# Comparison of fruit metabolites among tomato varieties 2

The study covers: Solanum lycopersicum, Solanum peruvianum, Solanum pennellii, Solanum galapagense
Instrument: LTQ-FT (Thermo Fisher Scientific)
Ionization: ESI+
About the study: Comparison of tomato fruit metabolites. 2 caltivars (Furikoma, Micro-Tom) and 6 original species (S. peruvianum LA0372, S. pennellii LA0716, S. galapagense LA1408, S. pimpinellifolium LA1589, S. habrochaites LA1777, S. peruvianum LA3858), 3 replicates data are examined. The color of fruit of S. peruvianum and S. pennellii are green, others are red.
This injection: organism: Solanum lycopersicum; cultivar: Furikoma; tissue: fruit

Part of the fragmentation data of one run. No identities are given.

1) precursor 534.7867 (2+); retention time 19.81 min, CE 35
235.4280:10; 286.2234:55; 323.1855:12; 329.1946:11
341.0333:12; 369.3414:11; 370.6697:17; 371.9215:12
387.4226:12; 402.1015:13; 448.3906:10; 454.0723:16
475.1636:17; 489.2651:15; 497.6295:13; 516.3419:50
517.0845:100; 594.5370:44; 736.4256:53; 740.6328:11
801.5079:13; 802.4157:17

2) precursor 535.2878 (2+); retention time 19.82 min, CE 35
268.7825:35; 286.4156:18; 287.3754:13; 329.0461:29
363.6953:15; 370.1489:17; 396.8338:13; 405.9894:16
414.2718:17; 431.0799:20; 444.8577:48; 469.7695:16
474.9515:25; 485.6414:19; 491.2486:29; 517.0819:100
518.2062:34; 594.3400:15; 595.3956:12; 709.6219:16
736.5282:85; 1032.3511:26

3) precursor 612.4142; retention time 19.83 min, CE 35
194.9940:4; 196.1690:6; 198.1941:4; 237.0538:7
308.8159:3; 366.1591:6; 368.3691:3; 369.1864:3
370.3112:3; 398.3493:24; 399.2722:30; 400.2830:29
436.4963:5; 437.2512:6; 438.1874:5; 439.2252:9
448.2339:12; 449.3224:18; 450.2363:40; 451.3235:39
580.3145:28; 594.3561:100

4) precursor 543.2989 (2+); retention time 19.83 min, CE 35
246.3333:10; 249.5116:9; 283.7682:9; 361.1602:12
362.0480:9; 380.8041:13; 388.3760:27; 399.3492:17
440.7879:11; 453.1898:22; 454.6824:13; 461.5833:20
462.3329:9; 463.5895:22; 478.9893:36; 497.0112:62
499.2194:13; 523.6927:17; 524.9585:100; 525.6136:15
533.9537:23; 534.7779:32

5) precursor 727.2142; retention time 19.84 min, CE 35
279.1035:2; 287.1265:100; 329.0764:4; 371.2067:1
395.0916:1; 419.1825:6; 431.3108:3; 433.0980:5
449.0743:16; 473.1324:2; 474.9191:1; 491.3533:2
563.2302:1; 565.1683:5; 577.0822:2; 580.7474:8
581.3514:6; 594.9051:23; 648.9383:2; 681.3190:2
708.4152:10; 709.4451:9

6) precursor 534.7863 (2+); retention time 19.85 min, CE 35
191.0639:20; 209.0675:18; 284.2320:21; 286.0742:29
295.0074:21; 308.1470:20; 328.9929:18; 371.1040:38
371.9290:23; 405.4854:17; 410.3220:24; 415.1003:55
432.0854:44; 443.9500:21; 474.9080:29; 484.7366:25
498.4229:20; 516.4592:65; 517.2977:72; 525.9520:20
576.5266:27; 594.4035:100

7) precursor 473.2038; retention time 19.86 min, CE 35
149.1832:5; 165.1131:1; 167.1453:4; 187.0503:1
189.1792:3; 207.2250:29; 213.1654:3; 225.0878:100
231.0851:3; 333.1520:3; 383.3071:1; 411.1945:3
415.0735:5; 429.1531:7; 437.2348:20; 455.0578:73

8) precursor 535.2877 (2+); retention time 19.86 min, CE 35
268.7741:27; 295.0253:29; 311.0300:24; 329.0076:41
371.1312:18; 373.2313:16; 388.8536:22; 396.9606:16
414.5776:43; 431.1967:24; 433.3381:41; 448.9593:55
453.6815:24; 456.5263:16; 474.8560:61; 490.8347:30
516.9789:100; 518.0358:18; 594.2206:45; 595.3130:74
618.3080:21; 736.3018:41

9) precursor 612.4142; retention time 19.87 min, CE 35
195.1253:6; 197.1363:9; 354.8522:7; 366.2372:6
367.4359:11; 369.2883:9; 397.4357:15; 398.3525:38
399.2709:39; 400.2937:48; 437.3216:7; 438.2730:10
439.2055:9; 448.2506:38; 449.4787:24; 450.2488:64
451.3427:83; 464.9351:6; 483.0845:11; 577.2994:7
580.0909:42; 594.3487:100

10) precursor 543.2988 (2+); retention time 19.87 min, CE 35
247.2088:24; 283.2393:14; 351.3591:10; 381.2844:15
394.5864:18; 398.0865:11; 411.1912:22; 417.1379:18
460.8802:17; 462.1851:51; 462.9526:13; 479.0326:51
497.1973:100; 507.2711:9; 514.9196:9; 525.0148:38
526.9527:30; 532.3441:10; 534.4384:19; 728.5092:21
843.1484:13; 905.3282:13

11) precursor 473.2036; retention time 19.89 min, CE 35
149.1129:5; 151.1233:2; 167.2047:5; 187.1234:1
189.2278:2; 207.2412:25; 213.0929:1; 225.0756:100
231.1341:5; 249.1686:1; 273.2317:2; 311.1342:1
333.0726:5; 367.1928:1; 411.3586:2; 412.4518:8
413.4202:2; 415.1288:5; 419.0729:2; 429.2193:7
437.1151:20; 455.0222:77

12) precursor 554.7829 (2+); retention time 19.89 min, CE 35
393.1471:19; 449.0754:30; 451.6567:29; 456.5430:19
461.4351:17; 473.4071:42; 482.8182:26; 518.0536:17
519.0556:23; 534.1059:55; 536.3240:100; 537.4954:48
538.2604:18; 539.5667:35; 542.7347:49; 548.1065:39
576.0536:61; 609.2812:17; 677.5822:38; 683.7281:18
691.0084:94; 692.0074:43

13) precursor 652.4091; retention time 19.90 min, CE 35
255.3052:1; 383.3196:1; 412.3027:2; 430.3979:1
435.2743:1; 472.3944:1; 545.2290:2; 557.3500:6
574.3433:41; 592.3774:33; 605.1705:16; 634.2324:100

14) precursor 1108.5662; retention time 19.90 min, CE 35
412.3704:1; 430.4599:1; 443.2519:3; 605.2662:4
886.5505:1; 1030.4564:2; 1048.5233:20; 1072.5425:3
1090.4236:100

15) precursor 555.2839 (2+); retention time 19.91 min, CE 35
309.2172:12; 379.3031:22; 393.2404:41; 394.5231:22
428.0149:13; 457.2257:15; 461.7285:15; 467.9891:33
495.3782:24; 521.5862:17; 537.3196:59; 538.3347:100
539.6500:24; 542.7922:56; 625.4775:22; 633.8829:29
634.6115:18; 678.6498:12; 683.8317:14; 692.2646:41
726.8824:31; 943.3880:28

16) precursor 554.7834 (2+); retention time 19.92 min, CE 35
393.2776:31; 407.4423:42; 457.8479:29; 462.2128:37
503.1189:30; 534.4545:25; 536.2880:68; 537.7361:33
538.3909:46; 542.8801:93; 548.2538:58; 566.7160:24
632.9542:48; 677.6290:27; 678.9174:36; 682.0830:31
684.4236:27; 691.3098:100; 692.1002:77; 703.2001:40
734.9280:31; 747.3576:29

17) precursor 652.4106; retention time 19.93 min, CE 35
255.1409:1; 435.2250:3; 545.1471:3; 557.3052:4
574.3312:47; 591.7575:1; 592.4641:23; 605.1898:16
634.2347:100

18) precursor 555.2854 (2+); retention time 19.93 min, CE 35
364.9545:28; 369.1877:17; 394.5137:20; 399.0092:12
402.5485:12; 407.3101:20; 458.3737:14; 498.4711:13
505.6873:24; 511.3474:45; 512.4520:19; 527.0063:25
531.4830:32; 535.2754:36; 537.3187:100; 538.2964:95
542.5951:13; 548.6617:16; 633.3914:40; 635.2532:35
683.5422:15; 691.9592:52

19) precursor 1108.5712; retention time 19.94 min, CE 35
605.3933:1; 1048.5591:22; 1072.5352:4; 1090.4231:100
1091.0991:1

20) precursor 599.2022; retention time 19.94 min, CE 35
419.0785:2; 431.2434:2; 443.2367:1; 461.1307:14
479.0607:6; 485.1597:4; 515.0213:3; 527.1092:9
545.1591:11; 563.0632:96; 581.0187:100

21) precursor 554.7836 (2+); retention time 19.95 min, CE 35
457.5700:32; 459.1114:25; 479.2371:23; 489.6215:36
490.7780:25; 493.4540:25; 514.7562:24; 518.2220:25
536.3420:54; 538.0162:62; 542.6100:66; 543.4254:25
545.2833:100; 548.0092:56; 548.7269:24; 622.9749:40
632.9399:41; 633.7407:25; 677.1777:27; 691.1887:80
692.2772:28; 734.1341:24

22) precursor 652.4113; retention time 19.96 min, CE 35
255.2925:1; 412.2926:1; 435.2091:2; 545.2568:1
557.3432:4; 563.3268:1; 574.3577:45; 592.3546:31
605.1982:13; 634.1924:100

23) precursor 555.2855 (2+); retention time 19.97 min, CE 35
217.3770:27; 361.0644:16; 393.4406:15; 407.2013:19
434.1955:43; 443.1365:18; 452.1369:18; 457.4850:17
464.7422:14; 468.7015:31; 473.9587:14; 491.4459:19
525.7672:16; 533.2635:25; 537.1677:43; 538.0908:42
543.8360:56; 545.8307:100; 634.0154:31; 637.4922:18
694.2944:19; 866.4621:18

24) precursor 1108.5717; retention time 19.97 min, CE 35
383.2019:1; 443.2445:3; 545.4669:1; 605.2064:5
841.2504:1; 1030.6479:2; 1048.4031:40; 1072.5450:4
1090.4414:100

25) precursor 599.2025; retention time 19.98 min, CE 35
419.2708:2; 431.2596:2; 443.0739:1; 461.1479:17
479.1188:5; 485.0676:4; 509.2073:1; 515.0326:5
527.1623:10; 545.0579:9; 563.0635:97; 581.0306:100

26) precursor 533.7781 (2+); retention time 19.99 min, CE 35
191.3241:29; 286.3501:49; 293.4313:17; 327.0421:21
329.2241:33; 371.3578:28; 387.3463:37; 451.2908:20
460.1114:46; 466.7769:27; 474.6409:44; 487.6027:24
489.1614:100; 496.3760:18; 498.1650:40; 506.3200:22
512.7778:25; 515.2569:68; 516.2250:25; 524.4440:38
563.1564:18; 936.5217:19

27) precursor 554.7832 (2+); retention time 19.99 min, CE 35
427.4650:4; 461.6520:8; 466.5586:6; 474.4465:5
481.9168:7; 519.8901:5; 531.9255:4; 535.5023:5
536.4291:14; 538.4308:6; 542.4028:14; 543.4814:7
545.2408:100; 545.9904:10; 547.9782:8; 632.6428:9
633.6599:9; 677.8636:5; 690.3775:8; 691.5696:15
733.6359:5; 1051.4769:7

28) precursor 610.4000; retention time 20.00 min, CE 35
397.1699:2; 398.3528:5; 435.2919:2; 448.1874:2
449.1827:4; 563.1897:1; 575.3456:1; 578.2584:2
592.4206:100

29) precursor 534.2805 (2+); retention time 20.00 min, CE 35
268.4321:8; 286.2981:12; 300.3040:7; 317.0212:11
352.9830:15; 369.3855:10; 372.5186:7; 387.1174:18
415.7183:8; 453.9525:12; 459.5176:8; 485.3391:9
489.4008:10; 498.7546:11; 516.2272:100; 517.0076:65
525.0385:13; 726.1559:17; 730.2879:10; 747.7980:8
795.6052:8; 801.6603:7

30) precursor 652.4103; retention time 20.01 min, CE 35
308.0418:2; 412.5049:4; 430.4926:3; 435.2875:3
440.4066:4; 472.2864:1; 490.4001:3; 544.8126:2
557.3276:4; 558.9025:2; 563.2358:2; 571.0627:2
574.3424:39; 575.5311:2; 582.5500:1; 592.3987:100
593.0414:2; 605.1308:9; 608.2762:2; 620.2750:2
634.2100:92; 635.1280:3

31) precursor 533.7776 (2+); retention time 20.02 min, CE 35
268.1615:20; 286.2536:28; 294.1414:28; 372.3023:17
383.5347:31; 412.4667:21; 440.7314:18; 448.9667:17
457.9481:17; 466.4926:48; 472.4918:19; 475.4712:18
489.2247:35; 497.7036:69; 510.8574:42; 514.0440:18
515.6389:100; 516.3868:88; 519.0120:21; 524.6953:40
670.1691:40; 680.3499:19

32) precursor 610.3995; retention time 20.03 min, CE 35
397.2006:2; 398.2094:6; 435.2363:2; 448.1860:3
449.1755:6; 563.2221:1; 575.3312:1; 578.3722:2
592.4141:100

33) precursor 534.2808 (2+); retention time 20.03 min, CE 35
231.1422:9; 286.3006:14; 295.1709:9; 317.3066:12
335.0135:30; 352.9210:30; 356.8757:8; 372.3900:11
387.1240:35; 394.2671:17; 405.1060:15; 434.1100:15
452.6183:10; 472.2929:11; 498.2394:14; 505.8076:7
506.6802:13; 511.5687:8; 516.2895:100; 517.1226:49
525.5299:16; 577.6246:8

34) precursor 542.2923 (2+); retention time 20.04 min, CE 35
179.0156:8; 235.0455:15; 247.2816:32; 248.1590:13
308.0887:60; 454.7165:10; 460.6321:17; 477.0697:9
489.1116:10; 492.2512:29; 498.3397:10; 510.8671:23
524.2424:29; 526.2557:9; 526.8856:21; 530.9076:9
533.3652:10; 610.1530:26; 673.3065:9; 680.9515:8
736.9296:46; 737.8794:100

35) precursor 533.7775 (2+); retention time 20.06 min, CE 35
368.4575:20; 387.1609:53; 412.3845:96; 435.3139:22
443.4196:20; 452.6815:29; 466.2840:100; 469.4069:33
475.0204:45; 480.5425:23; 489.4290:76; 490.3769:22
497.7537:72; 498.3839:21; 506.9109:21; 515.3215:60
516.3870:77; 518.2336:24; 521.3530:27; 592.5651:31
836.0198:22; 937.5349:19

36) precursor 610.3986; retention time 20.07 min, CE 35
195.0690:5; 196.1686:2; 236.2841:3; 255.2705:1
365.2080:3; 366.2407:4; 368.2281:3; 369.1566:2
397.2537:22; 398.2349:28; 435.2354:2; 436.2114:3
437.2510:3; 448.1864:27; 449.2071:27; 450.2268:1
577.3101:3; 578.3622:9; 592.3948:100; 593.3420:2

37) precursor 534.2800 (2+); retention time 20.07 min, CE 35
231.1507:10; 317.5132:10; 352.7955:15; 376.1633:11
387.0819:16; 395.9880:11; 405.2372:12; 413.2095:23
432.1522:13; 443.9062:15; 456.3446:9; 489.9716:14
498.2791:31; 499.2087:14; 516.1451:100; 516.9540:46
573.2599:10; 594.1966:33; 726.3721:12; 818.2024:15
836.3948:32; 1030.5541:17

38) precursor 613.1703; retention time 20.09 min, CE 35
303.0896:100; 304.0514:78; 305.0673:89; 347.1327:2
397.2098:1; 398.1920:3; 399.2511:3; 400.2819:3
447.0272:1; 448.2515:14; 449.2482:6; 450.2529:5
451.2023:8; 464.9836:8; 465.9944:12; 466.9869:41
577.1353:2; 580.3503:2; 594.3641:20; 595.4085:7

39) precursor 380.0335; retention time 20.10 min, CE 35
311.9506:100

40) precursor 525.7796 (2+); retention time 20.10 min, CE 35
261.3898:13; 263.9155:14; 276.9918:34; 328.2239:14
343.2596:14; 353.6862:24; 357.4651:18; 364.0786:22
368.1307:17; 415.1327:22; 427.2299:16; 440.2220:14
456.4524:22; 460.6476:24; 490.1882:28; 491.4660:14
494.5978:16; 502.5622:20; 507.2336:100; 507.9931:20
627.7364:18; 638.3607:30

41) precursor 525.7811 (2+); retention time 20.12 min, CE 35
277.1479:57; 281.1416:24; 295.6744:76; 308.1665:33
308.9748:44; 345.0385:24; 350.2603:22; 363.1833:61
364.1256:28; 431.1696:51; 434.3411:21; 436.2318:83
459.3840:21; 461.9830:35; 465.6267:22; 482.1661:30
489.4070:24; 507.0674:100; 507.9897:37; 702.3187:27
724.4429:94; 868.7670:25

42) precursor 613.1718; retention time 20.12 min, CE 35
196.2298:1; 303.1103:100; 304.0565:75; 305.0731:99
365.3073:1; 397.9745:1; 399.3168:1; 400.4155:4
430.2379:1; 448.1558:18; 449.1747:5; 450.5526:9
451.3334:5; 464.9236:9; 466.1573:19; 467.0745:32
491.4399:2; 577.0982:2; 580.3283:1; 581.3857:1
594.2601:5; 595.3323:6

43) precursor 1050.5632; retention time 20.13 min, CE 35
414.3937:9; 432.3541:4; 558.4027:1; 576.3709:5
594.3438:3; 870.3856:1; 888.3370:1; 900.4613:2
1032.5010:100

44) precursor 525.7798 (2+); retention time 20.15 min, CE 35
217.2833:16; 245.1546:24; 259.4598:24; 277.3159:12
280.9246:29; 309.0027:11; 344.0848:61; 358.7173:20
360.3257:13; 386.2584:18; 407.3305:20; 414.8402:19
428.0605:13; 451.6968:24; 484.1449:12; 489.0743:21
493.4469:14; 507.3594:100; 509.3822:15; 517.7550:17
723.8908:35; 724.5224:28

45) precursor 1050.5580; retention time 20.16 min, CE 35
397.3155:1; 414.5045:10; 432.3140:12; 435.1942:1
576.3431:8; 594.4363:3; 870.4792:2; 888.3545:1
900.5690:2; 918.3636:3; 1032.4680:100

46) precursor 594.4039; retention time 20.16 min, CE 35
255.2130:3; 273.2245:1; 435.1511:3; 576.3530:100
577.2854:5

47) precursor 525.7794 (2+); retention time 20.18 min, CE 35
217.2985:6; 244.9058:22; 281.2000:33; 282.0198:11
299.0503:7; 303.0219:6; 308.1771:17; 319.7825:6
344.1440:100; 345.4249:6; 376.1505:9; 413.3639:6
460.9103:9; 490.2171:13; 494.5510:9; 506.9215:8
507.7783:11; 508.7418:15; 516.5052:8; 663.5046:8
744.2084:6; 903.7483:6

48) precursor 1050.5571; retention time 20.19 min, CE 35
413.8408:3; 414.4807:14; 432.3916:18; 435.2275:2
558.4467:1; 576.4889:5; 594.4893:8; 738.4536:2
756.3895:2; 900.6438:2; 918.3890:2; 1032.4563:100

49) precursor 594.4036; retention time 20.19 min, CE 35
255.1996:5; 273.3308:1; 432.4172:1; 434.1583:2
435.1823:3; 576.3861:100; 577.3919:3

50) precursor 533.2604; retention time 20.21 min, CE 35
208.9981:100; 267.2288:10; 320.1484:14; 370.2897:17
370.9327:58; 451.9445:33; 454.6786:13; 457.9348:11
458.5413:13; 466.3451:34; 480.8361:17; 484.5121:10
489.1754:37; 497.6642:18; 501.7017:17; 509.6951:11
514.1909:13; 515.1125:34; 516.0706:33; 517.0988:11
524.0941:14; 524.7546:13

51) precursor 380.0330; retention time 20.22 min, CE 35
311.9538:100

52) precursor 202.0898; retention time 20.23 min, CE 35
84.9929:5; 88.0714:2; 97.0270:2; 113.1258:51
132.0371:57; 156.1800:17; 159.0948:10; 184.9429:100

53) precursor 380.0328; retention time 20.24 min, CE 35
311.9553:100

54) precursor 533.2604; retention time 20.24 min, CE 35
209.0001:88; 234.1099:11; 261.2486:11; 285.1660:18
304.2378:11; 353.0226:17; 371.3791:15; 373.3940:11
401.1425:14; 407.0193:15; 413.1993:20; 447.1522:11
451.9500:54; 456.4880:12; 473.3402:19; 489.2838:45
496.9937:43; 497.8946:44; 502.1546:31; 514.3489:22
515.1384:100; 516.3232:30

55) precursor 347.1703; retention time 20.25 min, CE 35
145.1676:5; 184.8886:14; 190.0284:4; 192.8233:4
216.2239:18; 224.9186:6; 226.0240:5; 241.1010:5
252.7947:6; 272.2740:4; 274.2165:8; 279.1898:8
284.7641:4; 287.1779:11; 290.7965:9; 300.8360:20
306.2123:23; 311.1204:10; 319.6555:9; 325.0631:6
325.8950:4; 329.0763:100

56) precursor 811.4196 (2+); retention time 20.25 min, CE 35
666.3181:18; 680.2311:56; 680.9258:14; 681.6960:3
722.8925:13; 727.7199:5; 728.4837:5; 736.7767:100
737.4893:34; 788.5174:21; 793.3312:7; 794.1321:7
802.1667:6; 994.4341:3; 995.5085:4; 1065.5098:5
1066.5234:7; 1164.5830:9; 1165.5533:24; 1166.5928:6
1221.6532:5; 1222.6205:9

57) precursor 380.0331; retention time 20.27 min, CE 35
311.9678:100

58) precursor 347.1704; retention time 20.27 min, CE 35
135.1040:3; 163.2136:4; 167.1595:7; 185.2332:4
193.0838:5; 194.2347:4; 208.2641:5; 216.1440:9
232.9779:9; 237.2485:7; 257.1974:5; 273.2704:6
283.2777:4; 286.9103:10; 297.8615:12; 301.1251:29
312.2209:5; 319.1476:11; 326.1062:11; 329.1209:100
336.6878:7; 337.7492:8

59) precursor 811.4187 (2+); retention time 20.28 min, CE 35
308.1870:2; 666.2811:11; 666.9412:6; 671.5837:3
680.2724:44; 681.0485:18; 722.9340:18; 727.8055:2
736.7817:100; 737.5071:33; 788.5027:24; 793.5914:12
801.9753:3; 994.4700:2; 1065.4553:4; 1066.5403:8
1164.4785:8; 1165.5632:17; 1166.5275:5; 1221.5273:3
1222.4209:7; 1223.5205:3

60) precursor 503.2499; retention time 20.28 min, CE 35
151.1609:11; 193.1306:3; 209.2619:100; 259.1839:2
282.9173:1; 341.1088:4; 370.4058:7; 371.0999:59
403.1999:1; 413.7811:1; 415.3059:1; 431.5169:3
436.3048:1; 459.1211:4; 470.0407:2; 478.4932:2
480.0854:1; 480.9919:1; 485.0716:3; 486.7364:3
492.0701:3; 494.1382:3

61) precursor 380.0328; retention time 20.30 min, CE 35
311.9144:100

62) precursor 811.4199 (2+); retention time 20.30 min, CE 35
666.2446:14; 680.2080:58; 680.9642:17; 722.8207:12
723.5339:4; 727.7215:3; 728.4828:6; 736.7691:100
737.4849:36; 788.5202:26; 793.3931:6; 794.0658:7
801.8382:3; 995.3799:5; 1065.4473:5; 1066.3987:8
1164.4834:8; 1165.5105:21; 1166.5726:7; 1221.6560:3
1222.5858:8; 1223.4612:4

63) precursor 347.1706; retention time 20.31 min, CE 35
107.0476:6; 121.0302:6; 123.0029:7; 178.9468:4
184.0031:5; 213.1434:8; 216.1982:6; 228.9912:4
238.2722:5; 257.9707:11; 259.1306:12; 279.1512:17
287.1621:20; 292.2219:10; 301.0616:8; 303.0443:9
306.2505:6; 311.1230:12; 312.3394:10; 318.8376:12
329.1652:100; 338.1807:18
